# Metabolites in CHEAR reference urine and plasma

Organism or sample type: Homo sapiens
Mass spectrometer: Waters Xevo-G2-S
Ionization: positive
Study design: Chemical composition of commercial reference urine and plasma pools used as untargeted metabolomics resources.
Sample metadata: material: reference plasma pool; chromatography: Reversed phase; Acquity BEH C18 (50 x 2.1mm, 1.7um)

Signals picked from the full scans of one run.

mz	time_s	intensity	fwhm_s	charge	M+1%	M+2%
583.104	224	2.7e2	6	-	-	-
407.044	224	2.3e2	22	-	-	-
143.995	225	7.2e2	18	-	-	-
144.993	225	6.0e2	31	-	-	-
159.966	225	5.1e2	24	-	-	-
288.916	225	5.1e2	6	-	-	-
221.022	225	5.0e2	36	-	-	-
236.937	225	4.1e2	18	-	-	-
186.984	225	4.0e2	7	-	-	-
275.056	226	9.1e2	7	-	-	-
276.047	226	4.5e2	6	-	-	-
541.081	226	3.2e2	14	-	-	-
380.928	226	2.3e2	12	-	-	-
525.118	227	7.3e2	8	-	-	-
386.965	227	4.9e2	28	-	-	-
170.098	227	3.2e2	9	-	-	-
193.961	227	2.9e2	16	-	-	-
229.142	228	9.1e2	17	-	-	-
582.106	228	8.0e2	35	-	-	-
239.046	228	5.5e2	7	-	-	-
351.986	228	4.9e2	11	-	-	-
298.860	228	2.9e2	12	-	-	-
572.153	228	2.4e2	7	-	-	-
391.075	229	7.8e2	83	-	-	-
604.087	229	5.0e2	14	-	-	-
386.958	229	4.9e2	17	-	-	-
158.004	229	4.3e2	6	-	-	-
159.972	229	3.8e2	14	-	-	-
278.897	229	3.5e2	10	-	-	-
503.969	229	3.3e2	8	-	-	-
614.001	229	3.1e2	13	-	-	-
298.855	229	2.5e2	11	-	-	-
392.817	229	2.4e2	9	-	-	-
556.031	229	2.3e2	14	-	-	-
273.165	230	4.2e2	5	-	-	-
418.972	230	3.0e2	12	-	-	-
391.043	230	2.8e2	11	-	-	-
182.190	231	6.9e2	5	-	-	-
413.096	231	6.1e2	76	-	-	-
391.083	231	5.9e2	10	-	-	-
547.093	231	5.9e2	28	-	-	-
291.030	231	4.8e2	10	-	-	-
292.017	231	4.7e2	9	-	-	-
255.066	231	3.5e2	13	-	-	-
1114.552	232	4.8e2	20	-	-	-
1133.472	232	4.5e2	7	-	-	-
173.083	232	4.2e2	6	-	-	-
580.266	232	4.1e2	8	-	-	-
436.892	232	3.7e2	7	-	-	-
312.862	232	3.4e2	10	-	-	-
195.545	232	2.8e2	20	-	-	-
615.996	232	2.4e2	9	-	-	-
275.002	232	2.4e2	13	-	-	-
171.994	232	1.7e2	9	-	-	-
273.043	233	1.6e3	126	-	-	-
388.041	233	6.0e2	16	-	-	-
342.953	233	4.8e2	21	-	-	-
406.973	233	4.7e2	19	-	-	-
278.888	233	4.6e2	6	-	-	-
574.053	233	4.3e2	30	-	-	-
434.894	233	3.5e2	8	-	-	-
604.097	233	3.2e2	7	-	-	-
556.340	233	3.0e2	7	-	-	-
620.052	233	2.4e2	6	-	-	-
372.069	234	1.6e3	130	-	-	-
585.051	234	7.5e2	23	-	-	-
273.169	234	7.0e2	5	-	-	-
1135.542	234	7.0e2	21	-	-	-
176.954	234	6.1e2	48	-	-	-
284.912	234	4.8e2	11	-	-	-
1149.500	234	4.7e2	5	-	-	-
557.232	234	3.8e2	13	-	-	-
304.892	234	3.4e2	13	-	-	-
503.108	234	3.1e2	5	-	-	-
376.934	235	1.3e3	35	-	-	-
185.116	235	1.1e3	6	-	-	-
392.037	235	6.2e2	21	-	-	-
341.967	235	4.7e2	9	-	-	-
296.862	235	4.5e2	8	-	-	-
104.106	235	3.9e2	8	-	-	-
600.077	235	3.6e2	13	-	-	-
340.957	236	1.2e3	25	-	-	-
303.883	236	1.0e3	4	-	-	-
237.075	236	6.6e2	15	-	-	-
378.919	236	5.2e2	10	-	-	-
523.094	236	5.1e2	4	-	-	-
205.964	236	4.0e2	21	-	-	-
776.181	236	3.0e2	10	-	-	-
268.063	236	2.4e2	14	-	-	-
188.107	238	3.8e2	14	-	-	-
306.897	238	3.0e2	8	-	-	-
417.000	239	2.7e2	6	-	-	-
183.988	239	2.3e2	18	-	-	-
81.521	239	2.1e2	12	-	-	-
155.072	240	1.2e3	11	-	-	-
169.086	240	7.5e2	8	-	-	-
504.992	240	4.7e2	4	-	-	-
140.992	240	3.9e2	6	-	-	-
430.153	241	1.7e3	4	-	-	-
251.061	241	9.9e2	53	-	-	-
594.227	241	9.5e2	7	-	-	-
669.130	241	7.9e2	4	-	-	-
297.616	241	6.7e2	9	-	-	-
396.990	241	3.9e2	9	-	-	-
1149.514	241	3.5e2	5	-	-	-
337.103	241	2.8e2	16	-	-	-
503.132	241	2.7e2	19	-	-	-
197.077	242	6.8e2	4	-	-	-
146.060	242	6.6e2	37	-	-	-
1135.528	242	6.2e2	21	-	-	-
1134.496	242	5.8e2	7	-	-	-
195.525	242	4.5e2	21	-	-	-
98.513	242	3.3e2	14	-	-	-
1150.482	242	2.2e2	6	-	-	-
221.017	243	3.0e2	13	-	-	-
1177.492	243	2.4e2	10	-	-	-
390.041	244	1.3e3	68	-	-	-
351.989	244	6.5e2	43	-	-	-
171.107	244	5.4e2	24	-	-	-
126.048	244	4.7e2	7	-	-	-
188.110	244	3.6e2	7	-	-	-
127.054	244	3.0e2	11	-	-	-
126.972	244	2.9e2	17	-	-	-
115.055	245	1.7e3	5	-	-	-
130.065	245	1.6e3	5	-	-	-
144.081	245	1.3e3	4	-	-	-
170.098	245	1.3e3	6	-	-	-
140.050	245	1.2e3	5	-	-	-
171.103	245	1.1e3	12	-	-	-
128.062	245	1.1e3	7	-	-	-
145.065	245	6.9e2	8	-	-	-
303.888	245	6.7e2	5	-	-	-
197.107	245	5.6e2	11	-	-	-
252.035	245	5.4e2	15	-	-	-
172.076	245	4.7e2	5	-	-	-
284.910	245	3.6e2	13	-	-	-
351.980	245	2.0e2	9	-	-	-
156.079	246	8.6e2	5	-	-	-
582.105	246	7.4e2	25	-	-	-
143.074	246	7.3e2	4	-	-	-
585.054	246	6.5e2	6	-	-	-
503.119	246	5.3e2	9	-	-	-
381.983	246	5.0e2	24	-	-	-
197.109	246	4.7e2	11	-	-	-
292.022	246	4.4e2	31	-	-	-
158.004	246	4.1e2	15	-	-	-
167.069	246	2.8e2	10	-	-	-
501.115	247	1.7e3	66	-	-	-
112.019	247	5.6e2	22	-	-	-
157.089	247	4.1e2	18	-	-	-
569.077	248	1.1e3	13	-	-	-
362.117	248	8.3e2	6	-	-	-
397.187	248	5.5e2	19	-	-	-
239.040	248	5.2e2	8	-	-	-
392.030	248	4.2e2	9	-	-	-
600.077	248	4.0e2	17	-	-	-
294.862	248	3.9e2	7	-	-	-
217.105	248	3.8e2	23	-	-	-
99.512	248	3.2e2	15	-	-	-
176.929	248	2.6e2	8	-	-	-
341.962	249	7.0e2	9	-	-	-
392.042	249	4.7e2	9	-	-	-
336.020	249	4.5e2	18	-	-	-
671.960	249	4.1e2	22	-	-	-
159.959	249	2.6e2	12	-	-	-
131.534	249	2.6e2	7	-	-	-
238.049	250	1.4e3	19	-	-	-
111.021	250	1.1e3	45	-	-	-
293.856	250	6.5e2	44	-	-	-
600.243	250	5.9e2	16	-	-	-
502.111	250	5.2e2	13	-	-	-
547.096	250	4.3e2	6	-	-	-
345.962	250	3.7e2	10	-	-	-
574.055	250	3.5e2	16	-	-	-
541.083	251	3.7e2	18	-	-	-
556.044	251	3.6e2	22	-	-	-
185.114	251	3.0e2	6	-	-	-
252.030	251	2.9e2	11	-	-	-
538.268	251	2.8e2	8	-	-	-
1177.492	251	2.7e2	9	-	-	-
1133.579	251	2.5e2	11	-	-	-
422.210	252	7.3e2	5	-	-	-
321.132	252	6.2e2	9	-	-	-
559.280	252	3.7e2	11	-	-	-
503.962	252	3.4e2	26	-	-	-
575.745	252	3.4e2	10	-	-	-
173.978	252	2.6e2	8	-	-	-
142.965	252	2.1e2	9	-	-	-
343.964	253	6.4e2	16	-	-	-
291.031	253	4.8e2	16	-	-	-
377.052	253	4.1e2	16	-	-	-
395.962	253	3.0e2	17	-	-	-
255.067	253	3.0e2	17	-	-	-
378.930	254	6.7e2	41	-	-	-
138.994	254	4.7e2	15	-	-	-
600.082	254	4.4e2	12	-	-	-
255.947	254	3.8e2	11	-	-	-
184.035	254	3.6e2	19	-	-	-
406.973	254	2.6e2	9	-	-	-
272.902	254	2.6e2	14	-	-	-
